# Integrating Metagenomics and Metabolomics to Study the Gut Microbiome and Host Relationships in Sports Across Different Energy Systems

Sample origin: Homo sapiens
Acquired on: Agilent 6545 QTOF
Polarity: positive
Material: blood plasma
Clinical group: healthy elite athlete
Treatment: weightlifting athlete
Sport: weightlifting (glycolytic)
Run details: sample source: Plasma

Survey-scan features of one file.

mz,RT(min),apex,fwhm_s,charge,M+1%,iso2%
561.413,15.90,2.7e4,7,1,30,-
816.590,15.90,1.9e4,5,1,48,-
313.168,15.90,1.1e4,5,-,-,-
780.554,15.92,5.3e5,6,1,47,-
801.554,15.92,8.0e4,7,1,55,18
219.175,15.92,3.3e4,7,1,18,-
844.527,15.92,1.5e4,35,1,57,-
339.382,15.92,1.2e4,10,-,-,-
354.194,15.92,1.1e4,5,-,-,-
766.535,15.92,9.8e3,21,-,-,-
395.221,15.92,8.4e3,5,-,-,-
338.343,15.93,5.5e5,9,1,23,3
406.330,15.93,7.9e4,9,1,27,5
813.619,15.93,3.1e4,145,-,-,-
321.316,15.95,1.7e4,9,1,24,-
384.348,15.95,1.3e4,10,1,27,-
734.570,15.97,1.4e4,144,-,-,-
563.429,16.00,3.1e4,4,1,41,-
281.248,16.00,1.9e4,5,1,23,-
474.315,16.00,8.6e3,4,-,-,-
696.652,16.03,1.1e4,21,1,53,-
813.683,16.05,1.5e4,148,-,-,-
744.556,16.08,3.4e4,64,1,46,-
469.390,16.08,1.6e4,5,1,30,-
577.484,16.10,1.5e4,6,1,42,-
780.555,16.11,1.1e6,5,1,49,-
810.603,16.11,3.9e5,119,1,47,22
832.585,16.11,1.7e5,5,1,49,-
828.554,16.11,1.7e5,5,1,48,-
725.559,16.11,1.1e5,5,1,44,14
796.528,16.11,9.0e4,5,1,49,-
804.554,16.11,8.3e4,5,1,45,-
784.647,16.11,4.7e4,11,-,-,-
811.666,16.11,3.6e4,121,-,-,-
752.523,16.11,3.3e4,5,1,40,-
723.543,16.11,2.6e4,5,-,-,-
796.618,16.11,2.5e4,16,-,-,-
790.575,16.11,2.2e4,5,1,47,-
816.590,16.11,2.2e4,5,1,55,-
766.537,16.11,1.8e4,5,1,56,-
822.543,16.11,1.7e4,7,1,51,-
833.648,16.11,1.5e4,5,-,-,-
848.556,16.11,1.5e4,8,1,46,36
856.585,16.11,1.5e4,6,1,54,-
339.183,16.11,1.3e4,5,1,27,39
778.538,16.11,1.3e4,5,1,46,-
824.555,16.11,1.1e4,7,1,50,28
814.571,16.11,1.1e4,6,1,49,-
854.572,16.11,1.0e4,5,1,44,-
419.317,16.11,1.0e4,46,-,-,-
820.618,16.11,9.8e3,170,1,56,-
792.590,16.13,3.4e4,74,1,49,-
796.586,16.13,2.9e4,16,1,47,28
809.649,16.13,1.4e4,50,-,-,-
758.575,16.16,1.5e6,135,1,70,-
281.248,16.25,2.6e4,4,1,17,-
563.429,16.25,1.9e4,5,1,41,11
623.453,16.25,9.4e3,5,2,65,-
774.599,16.25,8.7e3,176,-,-,-
759.642,16.26,9.2e4,104,1,73,-
310.311,16.26,2.0e4,5,1,20,-
518.370,16.26,1.7e4,5,1,29,-
381.300,16.26,1.0e4,5,-,-,-
784.647,16.28,4.3e4,40,-,-,-
601.440,16.30,1.5e4,5,2,66,-
731.543,16.35,5.1e4,45,-,-,-
579.427,16.35,1.9e4,6,2,62,-
812.670,16.36,1.9e4,139,-,-,-
763.596,16.36,1.1e4,137,-,-,-
758.669,16.38,1.6e5,50,-,-,-
730.540,16.39,1.2e5,44,-,-,-
557.414,16.39,1.8e4,6,2,54,-
761.590,16.41,2.2e5,139,-,-,-
796.606,16.43,2.1e4,32,-,-,-
535.401,16.43,1.5e4,5,2,67,-
494.568,16.44,1.2e4,5,1,46,-
513.388,16.48,8.5e3,6,2,70,-
647.514,16.49,1.6e4,13,1,40,12
336.327,16.49,1.1e4,5,1,35,-
640.590,16.51,4.2e4,5,1,41,9
406.330,16.53,1.4e4,6,-,-,-
341.306,16.53,1.1e4,4,-,-,-
340.358,16.54,1.0e4,7,1,33,-
760.585,16.56,6.4e5,132,-,-,-
762.593,16.56,5.3e4,139,-,-,-
666.605,16.56,1.3e4,7,1,51,-
610.578,16.58,1.2e4,5,1,44,-
531.409,16.59,2.1e4,13,1,33,-
484.343,16.59,1.3e4,5,1,34,-
563.429,16.59,1.3e4,7,-,-,-
416.354,16.61,1.4e4,5,1,41,-
628.195,16.63,1.9e4,4,1,54,41
731.604,16.66,1.7e4,104,-,-,-
366.374,16.68,1.5e4,7,1,25,-
832.635,16.68,1.3e4,10,-,-,-
371.102,16.71,1.2e4,5,-,-,-
629.197,16.71,1.0e4,4,-,-,-
730.593,16.72,4.0e4,42,-,-,-
789.618,16.72,2.0e4,190,-,-,-
746.571,16.72,1.3e4,109,-,-,-
700.559,16.81,1.3e4,6,-,-,-
568.430,16.82,1.2e5,5,1,45,10
729.593,16.82,6.2e4,35,-,-,-
656.532,16.84,1.6e4,6,1,36,-
796.620,16.86,1.8e4,5,-,-,-
850.252,16.89,5.1e4,9,1,76,63
612.507,16.89,1.9e4,5,-,-,-
814.626,16.89,1.2e4,146,1,44,-
772.619,16.89,1.0e4,165,-,-,-
121.051,16.91,2.1e4,280,-,-,-
787.662,16.91,2.1e4,12,-,-,-
407.389,16.91,1.1e4,5,-,-,-
858.497,16.91,8.5e3,83,-,-,-
568.479,16.92,2.1e4,5,1,40,-
764.542,16.92,2.1e4,32,1,57,-
685.438,16.92,1.1e4,21,-,-,-
591.460,16.92,1.1e4,12,1,39,-
663.456,16.94,2.7e5,27,1,47,11
680.482,16.96,3.4e4,29,-,-,-
524.453,16.96,2.0e4,5,1,24,-
708.513,16.97,1.4e4,16,1,49,16
366.374,16.97,1.3e4,9,1,27,-
726.571,16.97,8.7e3,6,-,-,-
304.301,16.99,2.0e4,172,-,-,-
480.427,16.99,1.6e4,5,1,25,-
270.316,16.99,1.3e4,152,-,-,-
593.477,16.99,9.7e3,13,1,43,-
615.461,16.99,8.6e3,9,1,45,-
522.599,17.01,2.0e4,7,1,46,-
419.374,17.01,1.2e4,5,-,-,-
375.348,17.01,1.0e4,5,-,-,-
784.647,17.02,3.8e4,9,-,-,-
681.485,17.02,1.5e4,30,1,32,-
682.547,17.02,1.0e4,6,1,43,-
566.413,17.05,8.1e4,5,1,52,13
520.437,17.05,6.4e4,15,1,37,9
673.530,17.05,2.0e4,23,1,50,-
638.522,17.05,1.2e4,6,1,49,-
610.185,17.07,6.4e4,20,-,-,-
595.495,17.07,3.7e4,6,1,35,12
577.484,17.07,3.3e4,8,1,41,-
559.473,17.07,9.4e3,28,1,36,-
594.495,17.09,1.5e4,5,-,-,-
279.232,17.09,1.1e4,22,-,-,-
584.265,17.10,5.5e5,7,-,-,-
585.270,17.10,5.2e5,5,1,31,6
299.140,17.10,4.3e5,5,1,18,2
283.108,17.10,9.4e4,5,1,19,-
581.240,17.10,8.4e4,5,1,46,-
583.255,17.10,4.8e4,5,-,-,-
1042.687,17.10,3.8e4,4,1,64,-
286.132,17.10,3.1e4,7,1,23,-
607.253,17.10,2.3e4,7,1,41,-
603.222,17.10,1.7e4,6,1,43,-
241.098,17.10,1.5e4,5,-,-,-
295.108,17.10,1.3e4,5,-,-,-
867.372,17.10,1.0e4,4,-,-,-
1070.717,17.10,1.0e4,4,1,66,-
631.165,17.10,9.3e3,5,1,50,-
611.186,17.12,3.7e4,20,-,-,-
612.184,17.12,2.9e4,19,1,42,-
550.469,17.12,1.3e4,5,1,41,-
668.621,17.14,6.1e4,8,1,48,12
355.070,17.14,1.1e4,33,-,-,-
506.441,17.15,1.1e4,6,1,44,-
780.555,17.17,5.0e5,9,1,47,-
832.586,17.17,5.1e4,19,1,52,-
802.538,17.17,3.1e4,5,1,51,-
778.539,17.17,2.6e4,22,1,51,-
790.575,17.17,2.4e4,6,1,54,-
828.553,17.17,2.1e4,6,1,50,-
575.467,17.17,1.9e4,5,1,40,-
553.484,17.17,1.3e4,6,1,43,-
798.540,17.17,1.1e4,14,-,-,-
830.567,17.17,1.1e4,9,-,-,-
505.426,17.17,8.6e3,5,-,-,-
756.556,17.19,1.1e5,46,1,49,-
796.528,17.19,2.3e4,14,1,48,-
519.403,17.20,2.4e4,8,-,-,-
694.636,17.20,1.0e4,11,1,58,-
638.610,17.22,1.8e4,8,1,51,11
880.478,17.24,2.3e4,35,-,-,-
617.477,17.25,5.1e4,24,1,40,-
982.259,17.25,3.8e4,49,1,93,-
689.561,17.27,3.3e4,50,1,43,13
881.481,17.29,1.4e4,34,1,83,-
298.348,17.30,2.5e4,179,1,24,-
776.233,17.32,1.6e4,6,1,76,54
837.621,17.32,9.4e3,174,-,-,-
167.034,17.34,1.3e4,5,-,-,-
332.332,17.34,1.2e4,176,-,-,-
149.024,17.35,2.7e5,5,1,9,-
568.429,17.35,4.4e4,5,1,52,11
121.029,17.35,2.1e4,6,-,-,-
391.285,17.35,2.0e4,4,1,33,-
413.267,17.35,1.9e4,4,1,33,-
922.292,17.35,1.8e4,44,-,-,-
854.574,17.35,9.6e3,21,1,54,-
619.491,17.38,2.2e4,5,1,43,12
924.290,17.38,1.7e4,40,-,-,-
579.498,17.38,8.3e3,34,1,40,-
473.319,17.40,1.4e4,4,-,-,-
547.520,17.42,1.6e4,8,1,44,-
925.288,17.43,1.1e4,39,-,-,-
758.645,17.45,9.3e4,45,-,-,-
782.637,17.48,7.0e4,7,-,-,-
923.293,17.50,1.7e4,47,-,-,-
776.234,17.52,1.2e4,6,1,73,58
338.344,17.53,1.3e6,6,1,31,4
675.678,17.53,1.1e5,4,1,46,12
321.316,17.53,5.1e4,5,1,23,-
114.092,17.53,1.1e4,5,-,-,-
212.202,17.53,1.1e4,4,-,-,-
69.070,17.53,1.0e4,4,-,-,-
170.154,17.53,1.0e4,4,-,-,-
282.280,17.53,9.8e3,4,-,-,-
254.248,17.53,9.8e3,4,-,-,-
240.233,17.53,9.7e3,4,-,-,-
268.264,17.53,9.7e3,4,-,-,-
303.305,17.53,9.4e3,5,-,-,-
142.123,17.53,8.7e3,4,-,-,-
226.217,17.53,8.7e3,5,-,-,-
198.186,17.53,8.7e3,5,-,-,-
128.107,17.53,8.5e3,4,-,-,-
184.170,17.53,8.5e3,4,-,-,-
766.576,17.58,6.0e4,71,1,51,-
904.479,17.60,1.4e4,28,-,-,-
906.492,17.60,8.4e3,43,1,65,-
459.304,17.63,5.0e4,6,1,35,7
476.330,17.63,1.0e4,6,1,34,-
403.241,17.63,1.0e4,4,1,31,-
786.602,17.65,4.3e5,176,1,42,-
819.610,17.67,9.5e3,75,-,-,-
905.482,17.67,8.4e3,29,-,-,-
788.612,17.70,6.2e4,203,-,-,-
797.623,17.70,1.1e4,131,1,49,-
702.214,17.71,1.5e4,4,1,68,46
520.140,17.71,1.2e4,12,-,-,-
772.618,17.71,1.2e4,32,-,-,-
521.138,17.71,9.1e3,13,1,36,-
536.166,17.73,1.2e5,12,1,45,33
281.052,17.73,1.8e4,12,1,32,-
783.640,17.75,7.6e4,33,-,-,-
519.140,17.75,2.0e4,13,-,-,-
503.108,17.75,1.9e4,12,1,51,38
787.663,17.76,2.5e4,15,-,-,-
782.574,17.78,1.3e6,39,1,60,-
804.554,17.78,1.4e5,22,1,49,-
784.648,17.78,6.4e4,48,1,53,-
820.527,17.78,2.7e4,21,1,44,-
768.592,17.80,1.3e5,74,1,46,23
744.591,17.80,4.4e4,58,-,-,-
796.617,17.80,2.9e4,55,-,-,-
772.588,17.80,2.5e4,142,1,48,-
818.607,17.80,1.7e4,52,-,-,-
822.539,17.80,1.2e4,22,1,45,-
706.540,17.80,9.1e3,34,-,-,-
782.651,17.81,1.1e5,25,-,-,-
794.608,17.81,8.0e4,31,-,-,-
742.576,17.81,3.4e4,54,1,45,-
619.492,17.83,1.8e4,16,1,47,14
281.248,17.85,1.4e4,8,1,24,-
369.352,17.85,1.2e4,34,1,38,-
795.611,17.86,4.1e4,31,-,-,-
745.594,17.88,2.1e4,57,-,-,-
75.945,17.91,3.0e4,26,-,-,-
85.941,17.91,1.3e4,21,-,-,-
116.972,17.91,1.1e4,26,-,-,-
100.957,17.93,2.3e4,20,1,8,-
884.497,17.95,1.3e4,16,1,51,61
615.456,17.96,1.1e4,7,2,56,-
860.499,17.98,9.8e3,19,-,-,-
98.961,18.00,5.5e4,23,-,-,-
77.941,18.00,1.2e4,22,-,-,-
478.331,18.01,1.2e4,25,1,31,-
57.935,18.03,1.2e4,20,-,-,-
593.443,18.04,9.2e3,9,2,62,-
453.784,18.90,1.6e4,39,1,18,-
408.787,18.94,8.6e3,37,1,21,16
363.789,18.95,1.0e4,52,-,-,-
89.940,19.04,1.6e4,86,-,-,-
71.929,19.12,3.5e4,81,-,-,-
90.948,19.45,6.7e4,70,-,-,-
88.932,19.45,4.1e4,58,-,-,-
106.942,19.45,1.4e4,42,-,-,-
55.935,19.46,1.9e4,70,-,-,-
87.924,19.46,8.7e3,63,-,-,-
99.948,19.48,1.1e5,56,-,-,-
81.938,19.48,3.8e4,50,1,5,-
113.964,19.48,1.7e4,55,-,-,-
72.937,19.50,2.5e5,64,-,-,-
73.945,19.50,4.0e4,73,-,-,-
70.942,19.50,1.9e4,57,-,-,-
246.862,19.50,1.2e4,29,-,-,-
105.935,19.53,2.8e4,78,-,-,-
190.872,19.56,1.3e4,50,-,-,-
